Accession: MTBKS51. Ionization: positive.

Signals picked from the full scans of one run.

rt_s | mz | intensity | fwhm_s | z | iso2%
1033 | 702.688 | 1.4e2 | 46 | - | -
1034 | 449.385 | 1.9e2 | 12 | - | -
1034 | 423.356 | 1.8e2 | 4 | - | -
1034 | 682.618 | 1.6e2 | 6 | - | -
1034 | 661.646 | 1.6e2 | 7 | - | -
1034 | 700.667 | 1.5e2 | 6 | - | -
1034 | 714.677 | 1.1e2 | 5 | - | -
1034 | 598.629 | 1.1e2 | 13 | - | -
1034 | 1082.954 | 5.3e1 | 4 | - | -
1034 | 691.688 | 9.9e1 | 11 | - | -
1034 | 368.326 | 8.5e1 | 9 | - | -
1034 | 352.303 | 6.8e1 | 10 | - | -
1034 | 402.307 | 6.6e1 | 4 | - | -
1035 | 654.587 | 1.9e2 | 3 | - | -
1035 | 671.604 | 1.5e2 | 4 | - | -
1035 | 582.488 | 1.3e2 | 6 | - | -
1035 | 746.570 | 1.1e2 | 5 | - | -
1035 | 705.528 | 9.3e1 | 8 | - | -
1035 | 680.596 | 7.6e1 | 5 | - | -
1035 | 561.417 | 6.4e1 | 3 | - | -
1035 | 652.671 | 2.0e2 | 35 | - | -
1035 | 657.578 | 1.9e2 | 18 | - | -
1035 | 469.445 | 1.6e2 | 7 | - | -
1035 | 601.545 | 1.6e2 | 8 | - | -
1035 | 541.552 | 1.4e2 | 6 | - | -
1035 | 499.408 | 1.4e2 | 6 | - | -
1035 | 570.599 | 1.3e2 | 27 | - | -
1035 | 718.703 | 1.1e2 | 4 | - | -
1035 | 706.715 | 8.9e1 | 5 | - | -
1035 | 717.559 | 7.7e1 | 9 | - | -
1035 | 427.308 | 5.9e1 | 6 | - | -
1036 | 596.502 | 1.7e2 | 19 | - | -
1036 | 631.597 | 1.7e2 | 3 | - | -
1036 | 273.171 | 8.2e1 | 4 | - | -
1036 | 541.440 | 1.3e2 | 4 | - | -
1036 | 455.436 | 1.3e2 | 5 | - | -
1036 | 710.630 | 1.2e2 | 2 | - | -
1036 | 667.564 | 1.0e2 | 12 | - | -
1036 | 665.681 | 1.0e2 | 5 | - | -
1036 | 472.385 | 1.0e2 | 5 | - | -
